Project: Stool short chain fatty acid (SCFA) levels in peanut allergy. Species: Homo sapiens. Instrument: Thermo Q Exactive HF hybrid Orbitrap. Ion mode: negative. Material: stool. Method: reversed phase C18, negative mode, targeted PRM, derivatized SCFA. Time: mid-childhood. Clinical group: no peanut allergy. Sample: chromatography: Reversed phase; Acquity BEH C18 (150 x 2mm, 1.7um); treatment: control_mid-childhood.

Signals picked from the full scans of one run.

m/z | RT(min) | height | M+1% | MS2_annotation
315.1387 | 8.06 | 6.3e4 | - |
355.1698 | 8.06 | 5.5e4 | - |
343.0426 | 8.06 | 4.9e4 | - |
427.9878 | 8.06 | 2.9e4 | - |
271.1124 | 8.07 | 6.2e5 | 11 |
293.0943 | 8.07 | 4.6e5 | 12 |
224.1005 | 8.07 | 3.8e5 | - |
206.9719 | 8.07 | 1.4e5 | - |
339.0996 | 8.07 | 1.2e5 | 17 |
327.0320 | 8.07 | 7.1e4 | - |
224.2128 | 8.07 | 6.1e4 | - |
264.0776 | 8.07 | 3.6e4 | - |
339.0871 | 8.07 | 3.2e4 | - |
401.0269 | 8.07 | 3.2e4 | - |
360.0005 | 8.07 | 5.2e4 | - |
260.0772 | 8.07 | 4.9e4 | - |
329.0274 | 8.07 | 3.3e4 | - |
448.2026 | 8.08 | 4.1e4 | - |
351.9687 | 8.08 | 3.9e4 | - |
490.1985 | 8.08 | 3.6e4 | - |
362.9406 | 8.08 | 3.0e4 | - |
290.0755 | 8.08 | 2.9e4 | - |
222.0880 | 8.09 | 3.2e6 | 11 | C10H12N3O3-
258.0647 | 8.09 | 3.3e5 | 11 |
285.0836 | 8.09 | 7.2e4 | - |
444.1269 | 8.09 | 4.8e4 | - |
223.0850 | 8.09 | 3.6e4 | - |
205.8388 | 8.12 | 3.8e4 | - |
207.8360 | 8.12 | 3.5e4 | - |
311.0955 | 8.12 | 8.2e4 | - |
163.8962 | 8.12 | 2.8e4 | - |
317.0556 | 8.13 | 6.0e4 | 12 |
229.1314 | 8.13 | 2.3e5 | 12 |
292.0338 | 8.13 | 3.0e4 | - |
254.0600 | 8.15 | 6.3e5 | 12 | C10H12N3O3S-
290.0368 | 8.15 | 1.1e5 | - |
152.9773 | 8.16 | 1.4e5 | - |
206.9719 | 8.17 | 1.2e5 | - |
327.0320 | 8.17 | 8.3e4 | - |
329.0274 | 8.17 | 3.2e4 | - |
451.2213 | 8.17 | 6.2e5 | 24 |
487.1979 | 8.17 | 3.6e5 | 17 |
323.0836 | 8.17 | 2.1e5 | 12 |
222.0280 | 8.17 | 5.7e4 | - |
395.0195 | 8.17 | 3.1e4 | - |
225.1064 | 8.17 | 8.6e7 | 11 |
261.0835 | 8.17 | 9.3e6 | 11 |
288.1025 | 8.17 | 1.9e6 | 12 |
226.1039 | 8.17 | 8.0e5 | 10 |
271.1124 | 8.17 | 6.5e5 | 12 |
293.0943 | 8.17 | 4.2e5 | 18 |
164.9559 | 8.17 | 2.7e5 | - |
438.0166 | 8.17 | 2.3e5 | 14 |
370.0291 | 8.17 | 1.6e5 | - |
262.0811 | 8.17 | 1.1e5 | - |
360.0006 | 8.17 | 6.6e4 | - |
343.0426 | 8.17 | 5.4e4 | - |
182.1004 | 8.17 | 3.9e4 | - |
224.2123 | 8.17 | 3.3e4 | - |
339.0870 | 8.17 | 3.0e4 | - |
224.1005 | 8.18 | 2.3e5 | - |
339.0996 | 8.18 | 1.4e5 | 23 |
315.1387 | 8.18 | 6.9e4 | - |
355.1698 | 8.18 | 6.7e4 | - |
349.9715 | 8.18 | 5.1e4 | - |
264.0776 | 8.18 | 3.8e4 | - |
152.0453 | 8.18 | 3.0e4 | - |
448.2025 | 8.19 | 1.9e5 | 19 |
323.9951 | 8.19 | 7.8e4 | - |
323.0745 | 8.19 | 6.6e4 | - |
317.0030 | 8.19 | 4.9e4 | - |
351.9687 | 8.19 | 3.5e4 | - |
361.0819 | 8.19 | 3.3e4 | - |
222.0880 | 8.20 | 1.4e7 | 11 | C10H12N3O3-
258.0647 | 8.20 | 1.3e6 | 11 | C10H13ClN3O3-
403.1002 | 8.20 | 2.2e5 | 17 |
170.9431 | 8.20 | 1.4e5 | - |
223.0851 | 8.20 | 1.4e5 | - |
484.1791 | 8.20 | 1.1e5 | 22 |
367.0103 | 8.20 | 3.2e4 | - |
268.0935 | 8.21 | 8.4e4 | - |
290.0755 | 8.21 | 7.7e4 | - |
434.9976 | 8.21 | 4.3e4 | - |
285.0837 | 8.22 | 3.1e5 | 16 |
172.9403 | 8.22 | 5.6e4 | - |
336.0809 | 8.22 | 3.0e4 | - |
458.1426 | 8.22 | 2.1e5 | 17 |
318.9785 | 8.23 | 3.8e4 | - |
255.0692 | 8.29 | 3.5e5 | 14 |
228.1598 | 8.29 | 3.6e4 | - |
325.0938 | 8.30 | 3.6e5 | 15 | C16H13N4O4-
393.0814 | 8.30 | 4.4e4 | 22 |
313.1112 | 8.32 | 5.2e4 | 18 |
217.8648 | 8.33 | 3.3e4 | - |
323.0566 | 8.33 | 3.9e4 | 18 |
357.1374 | 8.39 | 1.2e5 | - |
316.1972 | 8.39 | 4.2e4 | - |
417.1162 | 8.43 | 6.9e4 | 18 |
205.8389 | 8.43 | 5.0e4 | - |
163.8963 | 8.45 | 3.5e4 | - |
343.1580 | 8.45 | 2.8e5 | 18 |
411.1455 | 8.45 | 3.6e4 | 23 |
207.8360 | 8.46 | 5.1e4 | - |
275.9182 | 8.49 | 6.7e4 | - |
222.0514 | 8.63 | 5.8e4 | 12 |
456.1270 | 8.64 | 3.2e4 | 28 |
257.1027 | 8.65 | 5.3e4 | - |
387.1056 | 8.66 | 9.7e4 | 16 |
310.1598 | 8.66 | 3.9e4 | 19 |
211.0968 | 8.66 | 3.3e5 | 12 |
279.0846 | 8.67 | 7.4e4 | 13 |
379.2333 | 8.67 | 9.9e4 | 21 |
329.1425 | 8.69 | 5.5e4 | 19 |
341.1423 | 8.71 | 9.1e4 | 16 |
357.1738 | 8.76 | 1.5e5 | 19 |
263.8772 | 8.82 | 6.6e4 | 9 |
165.9779 | 8.82 | 6.4e4 | - |
327.1268 | 8.84 | 9.9e4 | - |
357.1375 | 8.84 | 1.3e5 | 19 |
472.1581 | 8.85 | 2.8e4 | 27 |
343.1217 | 8.86 | 5.1e4 | - |
401.1211 | 8.93 | 2.6e5 | 18 |
464.1166 | 8.93 | 5.3e4 | 18 |
437.0978 | 8.93 | 4.9e4 | 17 |
313.1113 | 8.95 | 3.0e4 | - |
237.1103 | 8.96 | 5.5e4 | 14 |
358.1773 | 8.96 | 2.8e4 | - |
215.1282 | 8.96 | 2.7e5 | 12 |
213.0146 | 9.00 | 9.7e4 | 10 |
341.1424 | 9.02 | 2.3e5 | 16 |
311.0956 | 9.04 | 4.3e4 | - |
355.1582 | 9.06 | 4.9e4 | 21 |
357.1738 | 9.08 | 1.4e5 | 22 |
401.1211 | 9.09 | 1.1e5 | 21 |
245.1600 | 9.11 | 5.2e5 | 12 |
308.1559 | 9.11 | 4.5e4 | - |
281.1368 | 9.11 | 4.4e4 | - |
171.9796 | 9.12 | 9.7e4 | 6 |
244.1537 | 9.12 | 6.9e4 | - |
325.1111 | 9.13 | 7.2e4 | 17 |
415.1369 | 9.15 | 3.4e4 | - |
311.1319 | 9.16 | 1.6e5 | - |
299.0993 | 9.18 | 1.9e5 | 15 |
183.0037 | 9.18 | 1.1e5 | - |
237.1006 | 9.18 | 2.9e4 | - |
236.1035 | 9.18 | 2.9e6 | 12 |
272.0805 | 9.18 | 2.3e5 | 13 |
355.1217 | 9.20 | 4.2e4 | - |
313.1651 | 9.20 | 1.3e5 | 19 |
359.1531 | 9.23 | 1.4e5 | 14 |
184.9150 | 9.23 | 1.1e5 | - |
349.0808 | 9.23 | 3.4e4 | - |
448.0413 | 9.23 | 3.1e4 | - |
327.0843 | 9.23 | 3.1e4 | - |
458.0701 | 9.23 | 2.1e5 | - |
335.1919 | 9.23 | 5.6e4 | - |
337.0567 | 9.23 | 3.9e4 | - |
372.0221 | 9.23 | 3.8e4 | - |
363.0961 | 9.24 | 1.1e5 | - |
282.1340 | 9.24 | 9.5e4 | - |
342.0507 | 9.24 | 9.2e4 | - |
197.9624 | 9.24 | 8.1e4 | - |
343.1275 | 9.24 | 7.5e4 | - |
380.0538 | 9.24 | 7.3e4 | - |
389.0766 | 9.24 | 3.1e4 | - |
375.1181 | 9.24 | 2.8e4 | - |
245.1598 | 9.25 | 8.8e7 | 12 |
281.1368 | 9.25 | 9.3e6 | 12 |
308.1558 | 9.25 | 2.1e6 | 14 |
491.3279 | 9.25 | 1.1e6 | 22 |
291.1657 | 9.25 | 1.0e6 | 14 |
246.1576 | 9.25 | 9.2e5 | 8 |
313.1476 | 9.25 | 6.3e5 | 14 |
198.9355 | 9.25 | 2.0e5 | - |
343.1369 | 9.25 | 1.9e5 | 18 |
390.0827 | 9.25 | 1.8e5 | 13 |
347.0852 | 9.25 | 9.4e4 | - |
489.3153 | 9.25 | 4.7e4 | - |
321.1760 | 9.25 | 4.0e4 | - |
415.0728 | 9.25 | 3.8e4 | - |
284.1310 | 9.25 | 3.7e4 | - |
342.1306 | 9.25 | 3.3e4 | - |
359.1405 | 9.25 | 3.1e4 | - |
343.0586 | 9.25 | 3.1e4 | - |
244.1540 | 9.26 | 1.2e7 | - |
243.1478 | 9.26 | 1.7e6 | - |
280.1306 | 9.26 | 1.2e6 | - |
282.1276 | 9.26 | 4.1e5 | - |
307.1495 | 9.26 | 3.0e5 | - |
490.3216 | 9.26 | 2.7e5 | - |
242.1761 | 9.26 | 1.8e5 | 15 |
290.1594 | 9.26 | 1.4e5 | - |
312.1413 | 9.26 | 9.0e4 | - |
381.1350 | 9.26 | 5.6e4 | - |
459.0733 | 9.26 | 3.8e4 | - |
246.9356 | 9.26 | 2.9e4 | - |
279.1242 | 9.26 | 1.6e5 | - |
344.0484 | 9.26 | 6.4e4 | - |
375.2232 | 9.26 | 5.0e4 | - |
457.0638 | 9.26 | 3.1e4 | - |
242.1416 | 9.27 | 2.2e5 | - |
370.0249 | 9.27 | 5.2e4 | - |
306.1432 | 9.28 | 4.3e4 | - |
325.1111 | 9.28 | 2.9e4 | - |
225.1489 | 9.29 | 6.0e4 | - |
245.0936 | 9.30 | 6.9e4 | 12 |
236.1035 | 9.32 | 3.5e6 | 12 |
237.1006 | 9.32 | 3.5e4 | - |
272.0805 | 9.32 | 2.7e5 | 11 |
299.0993 | 9.32 | 2.1e5 | 11 |
315.1234 | 9.33 | 4.4e4 | 23 |
225.1490 | 9.34 | 1.6e5 | 14 |
409.0898 | 9.35 | 6.7e4 | 18 |
394.0747 | 9.40 | 3.4e5 | 14 |
357.1738 | 9.40 | 3.3e5 | 20 |
367.0558 | 9.40 | 2.5e5 | 14 |
377.0847 | 9.40 | 1.2e5 | 15 |
425.1612 | 9.40 | 3.8e4 | 20 |
332.0765 | 9.40 | 3.1e4 | - |
331.0792 | 9.40 | 1.4e6 | 14 |
399.0665 | 9.40 | 1.1e5 | 15 |
445.0721 | 9.40 | 5.1e4 | 21 |
205.8389 | 9.42 | 4.0e4 | - |
207.8359 | 9.42 | 3.8e4 | - |
427.1002 | 9.45 | 1.5e5 | 18 |
300.0986 | 9.45 | 4.6e4 | 16 |
371.1529 | 9.45 | 1.8e5 | 18 |
415.1370 | 9.46 | 3.9e4 | 21 |
355.1216 | 9.47 | 4.2e4 | 15 |
170.9432 | 9.48 | 1.3e5 | - |
269.0850 | 9.49 | 6.6e5 | 14 |
337.0724 | 9.49 | 6.6e4 | - |
355.1580 | 9.50 | 1.2e5 | - |
297.1278 | 9.50 | 9.9e4 | - |
338.0110 | 9.50 | 7.1e4 | - |
363.9874 | 9.50 | 6.9e4 | - |
374.0161 | 9.50 | 6.5e4 | - |
425.1612 | 9.50 | 4.8e4 | - |
365.9841 | 9.50 | 4.3e4 | - |
302.1180 | 9.51 | 2.1e6 | 13 |
479.2524 | 9.51 | 1.5e6 | 21 |
285.1279 | 9.51 | 1.2e6 | 15 |
240.1196 | 9.51 | 9.7e5 | 12 |
384.0449 | 9.51 | 2.3e5 | 15 |
336.0131 | 9.51 | 9.8e4 | - |
341.0474 | 9.51 | 9.3e4 | 16 |
369.1854 | 9.51 | 4.4e4 | - |
375.0974 | 9.51 | 3.9e4 | - |
442.0034 | 9.51 | 3.2e4 | - |
369.0802 | 9.51 | 3.2e4 | - |
337.0211 | 9.51 | 3.1e4 | - |
409.0351 | 9.51 | 2.9e4 | - |
239.1221 | 9.52 | 9.1e7 | 12 |
275.0992 | 9.52 | 9.5e6 | 12 |
307.1099 | 9.52 | 5.6e5 | 11 |
452.0323 | 9.52 | 2.0e5 | 16 |
337.0993 | 9.52 | 2.0e5 | 14 |
357.0583 | 9.52 | 9.8e4 | - |
276.0963 | 9.52 | 9.3e4 | - |
337.0901 | 9.52 | 7.7e4 | - |
329.1542 | 9.52 | 6.1e4 | - |
331.0189 | 9.52 | 4.1e4 | - |
223.1273 | 9.52 | 3.1e4 | - |
238.1163 | 9.52 | 4.4e5 | - |
274.0929 | 9.52 | 5.7e4 | - |
353.1029 | 9.52 | 3.4e4 | - |
278.0930 | 9.52 | 2.9e4 | - |
476.2337 | 9.53 | 8.7e4 | - |
353.1153 | 9.54 | 1.2e5 | - |
299.1318 | 9.54 | 4.4e4 | - |
236.1037 | 9.54 | 3.6e6 | 11 |
206.9719 | 9.54 | 1.1e5 | - |
237.1007 | 9.54 | 3.7e4 | - |
272.0804 | 9.55 | 3.6e5 | 15 |
245.1600 | 9.55 | 1.9e5 | - |
282.1090 | 9.55 | 4.1e4 | - |
299.0992 | 9.55 | 1.1e5 | - |
311.1319 | 9.56 | 2.3e5 | 20 |
329.2329 | 9.56 | 3.7e4 | 23 |
256.0723 | 9.57 | 5.4e4 | 16 |
379.1193 | 9.57 | 3.2e4 | - |
341.1423 | 9.60 | 8.1e4 | 23 |
241.1439 | 9.61 | 1.0e5 | - |
250.9263 | 9.62 | 5.3e4 | - |
252.9234 | 9.63 | 3.3e4 | - |
239.1280 | 9.66 | 3.2e4 | - |
437.2751 | 9.67 | 7.4e4 | 27 |
299.1595 | 9.67 | 4.3e4 | - |
318.0919 | 9.68 | 3.2e4 | - |
440.1319 | 9.69 | 3.7e4 | 22 |
192.0405 | 9.75 | 1.4e5 | 12 |
343.1580 | 9.75 | 1.2e5 | 19 |
222.0514 | 9.79 | 5.0e4 | - |
171.9796 | 9.82 | 2.1e5 | 7 |
327.1631 | 9.86 | 4.0e5 | 20 |
395.1504 | 9.86 | 5.2e4 | - |
366.9784 | 9.86 | 3.2e4 | - |
271.0855 | 9.86 | 3.2e4 | - |
270.0880 | 9.87 | 3.2e6 | 16 |
333.0836 | 9.87 | 3.4e5 | 17 |
306.0646 | 9.87 | 2.9e5 | 17 |
338.0755 | 9.87 | 7.6e4 | 16 |
371.1528 | 9.88 | 1.7e5 | 18 |
325.1656 | 9.91 | 3.0e4 | - |
341.1424 | 9.95 | 6.6e4 | 18 |
152.9773 | 9.95 | 9.4e4 | - |
251.1259 | 9.97 | 4.5e4 | 13 |
229.1439 | 9.97 | 2.4e5 | 15 |
345.1549 | 9.98 | 3.5e4 | 23 |
297.0613 | 9.98 | 3.2e4 | - |
329.1753 | 9.98 | 7.3e4 | 20 |
297.2454 | 10.00 | 3.1e4 | - |
188.9505 | 10.03 | 3.2e4 | - |
393.1348 | 10.04 | 3.4e4 | 22 |
210.0955 | 10.06 | 3.6e4 | - |
443.0951 | 10.08 | 4.5e4 | 23 |
351.1232 | 10.09 | 3.4e4 | 27 |
305.1178 | 10.09 | 5.1e4 | 20 |
340.8231 | 10.09 | 3.0e4 | - |
164.0453 | 10.10 | 2.4e6 | 8 |
200.0223 | 10.10 | 3.8e5 | 8 |
210.0512 | 10.10 | 2.1e5 | 10 |
423.1456 | 10.11 | 3.1e4 | - |
355.1580 | 10.11 | 2.6e5 | 19 |
264.0557 | 10.12 | 3.1e4 | - |
379.0792 | 10.13 | 8.9e4 | 19 |
339.1266 | 10.13 | 2.9e4 | 20 |
289.0901 | 10.15 | 2.9e4 | - |
325.1653 | 10.15 | 2.2e5 | 20 |
333.1349 | 10.15 | 3.7e4 | - |
184.9149 | 10.16 | 1.2e5 | - |
265.1475 | 10.17 | 3.5e5 | 14 |
255.1056 | 10.20 | 3.9e4 | 21 |
325.1111 | 10.21 | 4.8e4 | 19 |
206.0563 | 10.21 | 1.0e5 | 12 |
331.1910 | 10.22 | 3.0e4 | - |
170.9431 | 10.23 | 1.0e5 | - |
366.1432 | 10.24 | 1.0e5 | - |
355.1112 | 10.24 | 9.0e4 | - |
299.1594 | 10.24 | 6.5e4 | - |
313.1475 | 10.25 | 5.4e5 | 17 |
381.1349 | 10.25 | 6.1e4 | 18 |
297.1525 | 10.26 | 5.2e6 | 17 | C16H25O3S-
314.1509 | 10.26 | 8.9e4 | - |
382.1302 | 10.26 | 3.6e4 | - |
216.9650 | 10.27 | 1.6e6 | 7 |
357.1082 | 10.27 | 3.4e4 | - |
423.0987 | 10.27 | 3.1e4 | - |
427.1103 | 10.29 | 5.6e4 | - |
297.0598 | 10.29 | 3.4e4 | 18 |
365.1398 | 10.29 | 5.5e5 | - | C17H26NaO5S-
300.1515 | 10.30 | 4.2e4 | - |
433.1273 | 10.30 | 1.3e5 | - |
213.1488 | 10.31 | 4.2e4 | - |
329.1753 | 10.33 | 7.2e5 | 22 |
397.1626 | 10.33 | 3.8e5 | 22 |
375.1808 | 10.33 | 2.9e5 | 21 |
465.1500 | 10.33 | 1.2e5 | 28 |
299.1594 | 10.33 | 5.8e4 | - |
459.1334 | 10.33 | 4.7e4 | 27 |
297.2448 | 10.33 | 3.6e4 | - |
357.1373 | 10.33 | 1.1e5 | 20 |
387.1340 | 10.33 | 4.2e4 | - |
425.1630 | 10.33 | 2.9e4 | - |
297.0624 | 10.35 | 3.3e4 | - |
297.0597 | 10.36 | 3.2e4 | - |
173.1172 | 10.37 | 4.1e4 | - |
434.1307 | 10.37 | 2.9e4 | - |
297.2433 | 10.39 | 3.2e4 | - |
420.1674 | 10.41 | 4.0e4 | 25 |
371.1892 | 10.42 | 4.3e4 | 21 |
356.1978 | 10.42 | 2.9e4 | - |
243.1596 | 10.43 | 5.9e4 | - |
355.1944 | 10.44 | 1.3e5 | - |
334.1201 | 10.45 | 3.3e4 | 22 |
319.1546 | 10.45 | 3.3e4 | 34 |
385.1686 | 10.47 | 2.9e4 | - |
371.1892 | 10.52 | 4.8e4 | 20 |
325.1475 | 10.53 | 4.3e5 | 18 |
369.1371 | 10.53 | 5.3e4 | 20 |
393.1349 | 10.53 | 4.9e4 | - |
313.1475 | 10.56 | 2.8e6 | 16 |
381.1349 | 10.56 | 3.1e5 | 15 |
449.1223 | 10.56 | 7.3e4 | 21 |
371.1060 | 10.56 | 5.2e4 | 15 |
443.1052 | 10.56 | 3.4e4 | - |
299.1594 | 10.58 | 3.4e4 | - |
495.3170 | 10.59 | 4.5e4 | - |
351.1232 | 10.59 | 3.1e4 | - |
284.1037 | 10.60 | 1.3e5 | - |
227.1282 | 10.61 | 4.0e4 | 14 |
285.0964 | 10.61 | 3.9e4 | - |
283.1005 | 10.62 | 8.9e5 | - |
243.1596 | 10.62 | 3.7e4 | 15 |
351.0879 | 10.63 | 8.6e4 | - |
284.1037 | 10.64 | 8.3e5 | 15 |
313.1447 | 10.64 | 3.3e5 | 23 |
347.0991 | 10.64 | 1.4e5 | 14 |
311.1319 | 10.64 | 1.0e5 | 17 |
359.1495 | 10.64 | 1.0e5 | 23 |
